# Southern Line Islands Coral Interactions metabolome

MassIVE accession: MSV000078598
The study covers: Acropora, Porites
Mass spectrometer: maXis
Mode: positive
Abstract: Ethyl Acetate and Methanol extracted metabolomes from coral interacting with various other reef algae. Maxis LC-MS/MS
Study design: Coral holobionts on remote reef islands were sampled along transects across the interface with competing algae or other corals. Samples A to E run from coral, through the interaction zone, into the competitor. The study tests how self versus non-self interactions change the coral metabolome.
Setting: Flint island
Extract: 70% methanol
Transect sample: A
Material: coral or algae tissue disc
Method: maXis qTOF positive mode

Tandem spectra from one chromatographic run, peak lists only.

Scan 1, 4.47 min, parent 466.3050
+++ > 40 %: 412.279 / 387.349 / 337.250 / 227.141 / 213.168 / 198.117 / 159.119 | ++ 10–40 %: 444.350 / 437.009 / 413.303 / 358.236 / 357.009 / 338.251 / 332.873 / 318.201 / 298.887 / 295.222 / 250.138 / 223.147 / 221.135 / 213.123 / 211.148 / 210.134 / 200.121 / 183.112 / 158.084 / 145.105 / 131.085

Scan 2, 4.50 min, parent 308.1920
+++ > 40 %: 210.128 | ++ 10–40 %: 296.939 / 289.150 / 287.906 / 274.918 / 241.884 / 241.077 / 240.925 / 238.169 / 236.142 / 234.890 / 233.918 / 230.871 / 213.923 / 211.138 / 206.927 / 197.117 / 196.101 / 194.901 / 176.975 / 161.103 / 155.060 / 154.894 / 137.070 / 132.079 / 126.968 / 87.080 / 72.020

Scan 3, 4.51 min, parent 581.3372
+++ > 40 %: 579.244 / 532.840 / 526.240 / 510.282 / 506.799 / 488.814 / 488.299 / 479.983 / 470.342 / 454.999 / 446.884 / 419.003 / 396.843 / 393.298 / 378.391 / 372.813 / 365.174 / 362.994 / 361.195 / 314.988 / 312.820 / 278.185 / 275.182 / 166.085 | ++ 10–40 %: 538.211 / 436.759 / 278.756 / 194.130

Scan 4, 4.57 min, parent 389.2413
+++ > 40 %: 382.908 / 371.301 / 363.279 / 347.899 / 310.880 / 293.891 / 285.846 / 282.919 / 266.918 / 265.947 / 262.969 / 246.891 / 222.965 / 218.083 / 205.125 / 179.068 / 150.126 / 149.027 | ++ 10–40 %: 359.254 / 336.917 / 306.861 / 288.873 / 288.832 / 287.140 / 277.137 / 233.106 / 225.084 / 148.084

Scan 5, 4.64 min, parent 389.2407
+++ > 40 %: 387.230 / 374.803 / 364.901 / 351.860 / 331.143 / 318.893 / 315.006 / 309.152 / 308.910 / 305.238 / 282.879 / 279.152 / 270.131 / 261.911 / 254.857 / 250.923 / 247.939 / 244.096 / 236.176 / 235.999 / 225.947 / 224.964 / 223.069 / 217.105 / 187.006 / 161.128 / 155.082 / 149.030

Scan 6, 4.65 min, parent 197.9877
+++ > 40 %: 156.961 / 140.945 / 139.954 / 138.957 | ++ 10–40 %: 176.203 / 175.976 / 174.977 / 171.922 / 170.098 / 169.074 / 157.968 / 151.931 / 128.061 / 122.948 / 120.955 / 116.928 / 106.993 / 105.072 / 100.955 / 95.953 | + ≤ 10 %: 116.975

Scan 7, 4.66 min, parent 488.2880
+++ > 40 %: 470.282 / 454.261 / 431.853 / 430.815 / 428.859 / 422.928 / 414.250 / 413.261 / 411.755 / 410.891 / 410.836 / 406.834 / 401.819 / 385.803 / 371.006 / 368.809 / 349.818 / 343.101 / 334.867 / 332.874 / 304.112 / 288.927 / 283.154 / 249.057 / 219.995 / 185.111 / 164.918 / 104.121

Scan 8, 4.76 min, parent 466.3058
+++ > 40 %: 412.288 / 337.250 / 319.241 | ++ 10–40 %: 413.286 / 338.254 / 337.347 / 320.247 / 318.205 / 295.207 / 293.227 / 278.175 / 255.174 / 245.965 / 241.191 / 229.160 / 227.178 / 227.139 / 224.123 / 213.163 / 211.149 / 210.142 / 209.132 / 203.143 / 197.130 / 158.082 / 133.097 / 129.069 / 105.069

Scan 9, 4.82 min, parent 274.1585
+++ > 40 %: 252.960 / 247.905 / 234.947 / 218.889 / 212.902 / 212.156 / 199.933 / 187.128 / 187.098 / 174.101 / 167.984 / 109.088 / 91.057 | ++ 10–40 %: 274.160 / 268.129 / 235.947 / 225.908 / 215.057 / 196.073 / 185.200 / 175.076 / 170.097 / 159.121 / 144.092 / 143.086 / 139.112 / 134.951 / 113.983

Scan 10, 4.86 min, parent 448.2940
+++ > 40 %: 448.295 | ++ 10–40 %: 396.870 / 360.349 / 356.843 / 341.955 / 338.738 / 338.357 / 337.892 / 322.136 / 318.204 / 317.108 / 314.833 / 304.824 / 301.853 / 292.834 / 283.100 / 263.159 / 263.120 / 227.178 / 213.166 / 204.990 / 198.093 / 190.173 / 173.106 / 155.003 / 136.930 / 134.946 / 111.088

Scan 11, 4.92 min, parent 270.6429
+++ > 40 %: 253.136 / 244.243 / 244.028 / 241.161 / 235.125 / 226.157 / 222.128 / 214.926 / 206.115 / 206.010 / 205.171 / 204.120 / 199.151 / 194.908 / 185.100 / 179.892 / 173.933 / 171.050 / 167.041 / 156.890 / 142.093 / 142.072 / 141.051 / 136.084 / 131.079 / 109.109 / 100.993 / 73.075

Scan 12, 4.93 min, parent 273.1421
+++ > 40 %: 271.179 / 260.911 / 254.914 / 254.190 / 248.937 / 244.131 / 236.957 / 235.128 / 234.953 / 226.115 / 222.131 / 218.968 / 216.941 / 214.086 / 210.964 / 207.122 / 202.162 / 193.128 / 175.042 / 173.133 / 167.108 / 161.066 / 140.143 / 139.129 / 113.985 / 112.011 / 107.087 / 91.053

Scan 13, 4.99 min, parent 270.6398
+++ > 40 %: 254.888 / 254.180 / 253.134 / 244.967 / 244.133 / 242.996 / 235.121 / 231.134 / 229.946 / 227.049 / 225.125 / 218.050 / 216.908 / 214.114 / 205.016 / 197.136 / 194.909 / 182.041 / 180.923 / 176.966 / 175.110 / 171.051 / 160.154 / 156.994 / 146.044 / 145.095 / 109.106 / 96.934

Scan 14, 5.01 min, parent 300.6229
+++ > 40 %: 282.143 / 281.264 / 255.180 / 251.904 / 244.134 / 242.206 / 237.916 / 237.131 / 234.963 / 234.893 / 233.927 / 233.106 / 232.134 / 228.106 / 226.120 / 223.084 / 220.907 / 219.858 / 204.179 / 187.101 / 185.113 / 184.115 / 170.012 / 167.028 / 143.084 / 131.850 / 123.083 / 105.072

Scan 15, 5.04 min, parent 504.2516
+++ > 40 %: 496.275 / 496.151 / 487.188 / 486.722 / 448.847 / 448.189 / 432.068 / 431.840 / 416.290 / 410.894 / 404.100 / 375.046 / 341.230 / 327.038 / 325.173 / 314.357 / 288.835 / 270.111 / 257.127 / 236.158 / 225.083 / 101.057 | ++ 10–40 %: 452.235 / 431.964 / 410.858 / 350.834 / 311.828 / 259.149

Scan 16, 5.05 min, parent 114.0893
+++ > 40 %: 102.950 | ++ 10–40 %: 90.952 / 84.847

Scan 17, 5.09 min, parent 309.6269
+++ > 40 %: 281.037 / 276.905 / 270.108 / 269.918 / 248.174 / 209.115 / 194.022 / 145.115 | ++ 10–40 %: 282.220 / 267.901 / 264.038 / 259.004 / 258.108 / 257.114 / 255.124 / 253.185 / 247.908 / 243.133 / 242.913 / 241.064 / 239.038 / 225.107 / 224.063 / 207.113 / 188.973 / 156.102 / 135.083 / 123.043

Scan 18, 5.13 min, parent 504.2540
+++ > 40 %: 487.240 / 461.261 / 460.009 / 458.261 / 456.958 / 449.188 / 442.292 / 441.138 / 431.281 / 423.832 / 391.051 / 389.250 / 387.869 / 384.069 / 373.163 / 356.963 / 333.127 / 329.891 / 320.242 / 299.089 / 277.107 / 268.152 / 259.187 / 226.174 / 221.117 / 215.074 / 154.973 / 133.082

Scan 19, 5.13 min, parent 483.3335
+++ > 40 %: 412.279 / 337.253 | ++ 10–40 %: 430.296 / 355.108 / 337.179 / 328.916 / 321.250 / 320.242 / 319.250 / 275.142 / 257.181 / 252.058 / 250.163 / 249.113 / 244.186 / 227.146 / 224.120 / 214.169 / 210.143 / 209.137 / 203.151 / 185.129 / 153.108 / 147.116 / 145.098 / 130.059 / 117.102 / 107.085

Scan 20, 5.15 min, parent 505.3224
+++ > 40 %: 503.131 / 501.454 / 478.815 / 474.257 / 471.746 / 447.532 / 428.828 / 425.658 / 414.853 / 413.249 / 408.799 / 406.998 / 384.880 / 382.771 / 381.689 / 380.923 / 363.905 / 343.041 / 342.956 / 337.673 / 327.866 / 320.053 / 259.254 / 257.140 / 237.113 / 209.077 / 140.069 / 90.878

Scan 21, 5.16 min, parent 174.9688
+++ > 40 %: 174.969 / 156.961 / 138.947 | ++ 10–40 %: 161.055 / 156.088 / 141.030 / 121.952 / 120.957 / 116.917 / 115.054 / 114.089 / 106.992 / 106.963 / 90.920 / 89.064

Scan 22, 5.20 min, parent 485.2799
+++ > 40 %: 430.294 / 413.282 / 412.283 / 337.256 | ++ 10–40 %: 466.316 / 462.266 / 460.022 / 448.306 / 432.249 / 431.856 / 430.343 / 417.273 / 414.282 / 401.136 / 386.694 / 341.189 / 341.016 / 338.256 / 327.189 / 318.232 / 304.188 / 282.173 / 253.109 / 225.157 / 213.158 / 175.131 / 158.083 / 117.092

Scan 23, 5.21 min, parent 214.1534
+++ > 40 %: 184.119 / 173.146 / 172.106 / 171.104 / 152.955 | ++ 10–40 %: 212.113 / 201.161 / 189.077 / 183.114 / 182.100 / 173.078 / 172.134 / 156.081 / 148.084 / 143.086 / 141.072 / 128.058 / 125.056 / 116.930 / 104.058 / 101.953 / 98.001 / 75.049 | + ≤ 10 %: 171.189 / 155.099

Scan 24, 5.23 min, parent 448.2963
+++ > 40 %: 412.286 / 337.248 / 319.243 / 223.142 / 209.132 / 158.080 | ++ 10–40 %: 414.283 / 338.249 / 320.242 / 309.225 / 277.190 / 263.178 / 241.190 / 237.167 / 228.140 / 227.176 / 227.142 / 225.160 / 213.162 / 203.144 / 199.152 / 198.109 / 186.138 / 161.131 / 159.118 / 147.114 / 143.081 / 95.085

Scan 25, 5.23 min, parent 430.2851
+++ > 40 %: 412.281 / 337.253 / 319.237 / 295.241 / 243.174 / 227.177 / 227.142 / 225.159 / 213.163 / 211.143 / 209.133 / 201.166 / 199.148 / 196.088 / 173.132 / 171.117 / 159.116 / 158.080 / 157.105 / 147.117 | ++ 10–40 %: 253.188 / 239.090 / 235.151 / 214.165 / 212.139 / 185.140 / 185.093 / 173.156

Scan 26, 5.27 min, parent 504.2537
+++ > 40 %: 502.256 / 495.180 / 486.246 / 472.823 / 465.391 / 463.135 / 455.551 / 433.981 / 430.282 / 417.830 / 413.237 / 410.841 / 403.008 / 393.037 / 378.949 / 351.143 / 338.877 / 337.179 / 293.174 / 275.129 / 274.110 / 264.990 / 254.110 / 250.172 / 182.052 / 179.102 / 137.017 / 123.043

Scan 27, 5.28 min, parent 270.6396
+++ > 40 %: 269.104 / 264.122 / 261.045 / 257.942 / 240.996 / 229.087 / 215.153 / 215.112 / 214.914 / 209.152 / 209.057 / 208.916 / 198.929 / 192.097 / 175.160 / 174.129 / 170.997 / 147.115 / 139.110 / 135.110 / 121.103 / 98.977 / 96.997

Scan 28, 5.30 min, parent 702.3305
+++ > 40 %: 280.264 / 262.257 / 163.143 | ++ 10–40 %: 700.372 / 699.328 / 685.225 / 612.680 / 602.183 / 589.729 / 588.811 / 581.747 / 578.167 / 533.254 / 529.140 / 478.972 / 465.246 / 450.350 / 442.992 / 405.225 / 347.187 / 334.098 / 296.857 / 282.294 / 281.262 / 250.255 / 245.227 / 216.103 / 214.858

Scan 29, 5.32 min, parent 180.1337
+++ > 40 %: 174.983 / 134.953 / 116.930 | ++ 10–40 %: 156.972 / 147.064 / 147.001 / 138.969 / 137.082 / 128.943 / 118.028 / 116.969 / 96.918 / 96.895 | + ≤ 10 %: 169.882 / 158.093

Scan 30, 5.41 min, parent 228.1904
+++ > 40 %: 172.108 / 171.106 / 170.092 / 129.067 | ++ 10–40 %: 221.100 / 219.089 / 213.158 / 209.204 / 197.987 / 186.119 / 185.972 / 184.969 / 184.112 / 174.976 / 158.086 / 156.967 / 156.085 / 147.946 / 140.966 / 138.964 / 134.946 / 131.072 / 120.996 / 118.975 / 109.100 / 105.070 / 95.085 / 93.066
